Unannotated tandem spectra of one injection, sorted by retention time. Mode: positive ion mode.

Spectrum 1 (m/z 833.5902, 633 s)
# MZ	Int.
737.5059	109
679.4594	144
577.5176	99
563.3818	81
505.3395	111
447.2936	232
389.2502	149
233.1725	95
186.1239	91
184.0736	1000
175.1331	81
157.1276	68
117.0904	147
115.0764	89

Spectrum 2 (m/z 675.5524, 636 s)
# MZ	Int.
675.5554	1000
673.4578	51
577.5173	94
559.4660	44
537.4874	48
419.3110	49
411.3482	48
397.3293	47
365.1355	69
109.1017	54

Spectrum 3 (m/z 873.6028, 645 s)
# MZ	Int.
873.6007	1000
853.5886	33
795.5472	34
702.5716	74
679.4709	34
621.4212	40
617.5119	39
603.5291	37
578.5161	41
577.5139	81
447.2870	39
184.0732	40
157.1259	47
117.0927	44

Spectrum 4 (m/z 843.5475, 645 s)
# MZ	Int.
843.5540	1000
841.5820	37
841.0745	39
765.4920	30
707.4540	49
676.5581	106
675.5487	183
649.4219	45
591.3730	40
475.2927	55
417.2458	44
229.1392	31
200.1222	41
87.0444	33

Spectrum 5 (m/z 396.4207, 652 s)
# MZ	Int.
396.4193	1000
284.2923	64
172.1705	134

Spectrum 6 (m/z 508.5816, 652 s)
# MZ	Int.
508.5817	1000
506.5626	42

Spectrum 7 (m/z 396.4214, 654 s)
# MZ	Int.
396.4203	1000
144.1382	187

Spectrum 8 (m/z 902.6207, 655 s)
# MZ	Int.
902.6233	1000
621.4194	44
619.5225	86
618.5184	140
617.5158	382
605.5411	76
604.5427	288
603.5349	843
447.2913	44
339.2908	49
279.2310	53
265.2555	91
233.1744	47
175.1336	45

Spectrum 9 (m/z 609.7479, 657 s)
# MZ	Int.
609.7473	1000
389.2512	67
310.3080	46

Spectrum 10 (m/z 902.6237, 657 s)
# MZ	Int.
902.6212	1000
679.4709	42
619.5284	48
618.5162	119
617.5151	295
605.5414	66
604.5375	236
603.5357	598
505.3364	57
447.2922	45
339.2883	47
279.2338	44
265.2536	42
117.0910	48

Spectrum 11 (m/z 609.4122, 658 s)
# MZ	Int.
609.4114	1000
447.2916	64
409.2639	58
282.2744	65

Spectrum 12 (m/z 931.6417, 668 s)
# MZ	Int.
931.6431	1000
929.7824	181
737.5072	46
679.4645	29
621.4203	55
603.5388	57
578.5208	28
577.5180	104
563.3817	32
505.3318	55
447.2983	33
389.2580	45
186.1248	34
175.1323	44

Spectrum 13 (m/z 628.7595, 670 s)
# MZ	Int.
628.7567	1000
621.4213	34
563.3781	36
505.3326	59
447.2964	62
438.7912	33
389.2519	55
313.2733	33

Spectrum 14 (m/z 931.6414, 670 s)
# MZ	Int.
931.6420	1000
929.7841	119
795.5492	30
737.5081	48
680.4579	29
679.4555	28
621.4177	54
603.5361	37
577.5176	29
563.3714	27
505.3387	36
447.2919	39
389.2464	31
233.1748	26

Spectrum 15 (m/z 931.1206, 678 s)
# MZ	Int.
931.1205	1000
928.6299	48
927.7905	62
765.5070	37
707.4540	45
649.4172	76
604.5363	37
603.5357	67
591.3672	40
578.5146	46
577.5190	80
533.3376	35
417.2517	45
87.0446	58

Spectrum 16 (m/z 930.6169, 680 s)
# MZ	Int.
930.6189	1000
928.1435	58
927.7898	88
926.7902	73
794.6089	50
619.5256	57
604.5377	68
603.5336	131
591.3720	50
578.5241	45
577.5211	122
533.3329	63
475.2932	59
200.1233	47

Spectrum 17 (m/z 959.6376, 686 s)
# MZ	Int.
959.6359	1000
957.8037	174
957.1617	49
956.7982	402
955.7965	334
901.7313	45
823.5358	45
707.4589	45
621.4133	48
533.3328	47
475.2873	64
389.2574	44
157.1223	54
117.0907	65

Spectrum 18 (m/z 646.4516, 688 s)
# MZ	Int.
643.7632	220
632.4192	212
621.4212	446
505.3391	223
487.3274	234
447.2973	217
438.2904	284
389.2374	298
282.2788	290
264.2686	1000
252.2651	320

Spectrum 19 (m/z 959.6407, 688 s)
# MZ	Int.
959.6386	1000
957.8051	176
957.6680	55
956.7982	398
955.7916	316
765.4994	54
737.4952	35
707.4481	35
679.4506	36
591.3739	42
533.3322	48
353.2661	55
175.1348	44
117.0913	62

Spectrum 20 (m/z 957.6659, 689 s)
# MZ	Int.
957.6614	83
955.7940	1000
902.7291	42
901.7161	49
881.5887	55
823.5353	43
765.5031	63
673.5340	54
649.4193	46
533.3361	53
475.2841	64
353.2697	57
157.1229	48
117.0918	73

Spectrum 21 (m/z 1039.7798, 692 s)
# MZ	Int.
1039.7782	1000
959.6572	23
907.7628	24
901.7456	19
881.7477	25
869.7523	30
761.5523	21
760.5239	25
759.5425	40
759.4987	20
426.2403	20
338.2797	27
337.2710	31
239.2417	17

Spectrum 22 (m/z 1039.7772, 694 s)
# MZ	Int.
1039.7792	1000
907.7724	14
881.7614	13
869.7610	13
760.5513	18
759.5329	45
383.2837	10
339.2740	11
338.2758	26
239.2363	14

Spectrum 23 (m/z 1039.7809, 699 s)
# MZ	Int.
1039.7783	1000
901.7057	7
761.5476	7
760.5343	29
759.5383	43
737.5598	8
618.5121	7
617.5174	8
401.2917	12
384.2809	6
339.2850	7
338.2773	15
337.2735	40
239.2387	20

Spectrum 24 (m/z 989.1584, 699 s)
# MZ	Int.
989.1592	1000
987.1918	67
986.6769	68
939.6316	39
881.5840	36
823.5293	32
765.4893	42
707.4560	32
533.3216	30
475.2866	40
200.1209	42
175.1345	38
157.1195	48
99.0796	38

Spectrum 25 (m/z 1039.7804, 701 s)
# MZ	Int.
1039.7799	1000
907.7607	8
869.7867	5
760.5406	15
759.5361	55
618.5259	5
600.5086	14
402.2966	6
401.2921	9
383.2741	5
338.2772	17
337.2739	36
240.2457	9
239.2385	16

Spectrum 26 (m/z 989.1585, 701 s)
# MZ	Int.
989.1619	1000
986.6864	67
986.1795	37
765.5093	49
707.4554	49
649.4124	46
591.3785	49
533.3270	61
505.3483	39
475.2865	43
200.1228	58
157.1250	41
99.0826	53
87.0440	38

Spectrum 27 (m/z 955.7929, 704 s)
# MZ	Int.
955.7953	1000
953.7753	17
952.7213	20
898.7047	33
897.7004	48
897.6400	21
673.5414	72
619.5184	19
604.5424	22
353.2681	100
87.0454	17

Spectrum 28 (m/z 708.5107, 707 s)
# MZ	Int.
708.5095	40
665.4583	95
664.4563	464
663.4554	1000
609.3990	86
608.3939	359
607.3915	930
553.3365	62
552.3342	317
551.3298	875
497.2763	48
496.2692	173
495.2670	624
439.2076	113

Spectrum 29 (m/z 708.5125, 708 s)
# MZ	Int.
665.4610	116
664.4578	452
663.4555	965
609.3998	91
608.3954	443
607.3926	1000
553.3387	63
552.3344	323
551.3297	928
497.2778	28
496.2697	203
495.2666	645
440.2082	26
439.2017	99

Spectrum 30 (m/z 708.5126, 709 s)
# MZ	Int.
708.5093	26
665.4590	103
664.4574	394
663.4544	840
609.3997	88
608.3940	411
607.3911	1000
553.3372	53
552.3324	364
551.3291	883
497.2748	33
496.2701	215
495.2666	652
439.2068	114

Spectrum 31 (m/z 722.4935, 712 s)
# MZ	Int.
686.4388	376
685.4365	1000
663.4523	128
608.3950	44
607.3856	120
551.3251	147
495.2657	106

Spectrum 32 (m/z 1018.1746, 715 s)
# MZ	Int.
1018.1848	1000
1016.2030	61
1015.7226	73
1015.1960	44
997.6677	43
881.7599	58
881.5786	66
824.5519	39
765.4995	68
707.4591	39
649.4123	53
591.3755	42
475.2786	43
417.2452	47

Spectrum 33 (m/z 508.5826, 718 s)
# MZ	Int.
508.5828	1000
506.5652	32

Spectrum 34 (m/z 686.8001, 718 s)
# MZ	Int.
686.8019	1000
551.5073	149
545.4553	191
523.4745	349
517.4260	140
495.4429	315
489.3860	127
467.4079	332
461.3589	138
439.3783	547
433.3316	222
412.3495	128
411.3459	649
383.3187	151

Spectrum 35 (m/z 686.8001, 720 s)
# MZ	Int.
686.7999	1000
616.4956	155
551.5054	178
524.4739	169
523.4703	326
495.4391	142
467.4035	189
461.3576	205
439.3792	621
433.3292	299
412.3519	280
411.3494	803
383.3169	193
127.1115	143

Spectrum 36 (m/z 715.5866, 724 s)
# MZ	Int.
715.5854	1000
712.4405	35
599.5025	16
577.5191	32
571.4741	24
493.4250	16
465.3932	24
459.3501	23
439.3807	23
437.3641	51
433.3271	47
411.3458	86
211.2085	19
127.1098	31

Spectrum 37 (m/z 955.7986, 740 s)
# MZ	Int.
955.7939	1000
952.7330	52
951.7274	37
674.5542	38
673.5398	57
603.5298	28
354.2726	27
353.2651	53

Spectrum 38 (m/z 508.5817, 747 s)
# MZ	Int.
508.5825	1000
508.4910	34

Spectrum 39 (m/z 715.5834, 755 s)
# MZ	Int.
715.5868	1000
712.4258	19
628.5331	16
627.5310	35
606.5557	40
605.5544	82
433.3308	45
432.3133	20
431.3138	60
412.3582	27
411.3426	76
410.3380	22
409.3328	74
95.0900	15

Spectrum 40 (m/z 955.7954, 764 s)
# MZ	Int.
955.7954	1000
952.8190	31
952.7719	26
951.7966	37
674.5449	25
673.5453	41
603.5447	52
353.2698	62

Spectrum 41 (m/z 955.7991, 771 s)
# MZ	Int.
955.7963	1000
953.8032	20
953.7175	22
952.8085	42
952.7515	23
951.7708	20
674.5525	35
673.5416	45
603.5338	66
354.2776	24
353.2679	80

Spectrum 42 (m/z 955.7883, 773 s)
# MZ	Int.
955.7958	1000
953.8159	18
952.8096	25
951.8078	31
674.5305	28
673.5391	58
604.5420	50
603.5413	43
601.5203	19
353.2634	70

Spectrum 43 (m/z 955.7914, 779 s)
# MZ	Int.
955.7961	1000
953.8220	13
953.7394	34
952.7546	13
951.8087	26
951.7339	15
885.6981	14
883.7803	13
674.5438	28
673.5410	65
603.5258	29
353.2706	85

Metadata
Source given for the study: food metagenome
Instrument: maXis
Study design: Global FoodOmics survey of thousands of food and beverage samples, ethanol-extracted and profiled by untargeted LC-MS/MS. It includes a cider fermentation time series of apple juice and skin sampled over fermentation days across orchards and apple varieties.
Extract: ethanol-water
Material: food
Method: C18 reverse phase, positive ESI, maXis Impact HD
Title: GFOP - Food - Plate1-26;28
Keywords: Food, Global FoodOmics, GFOP, Beverage
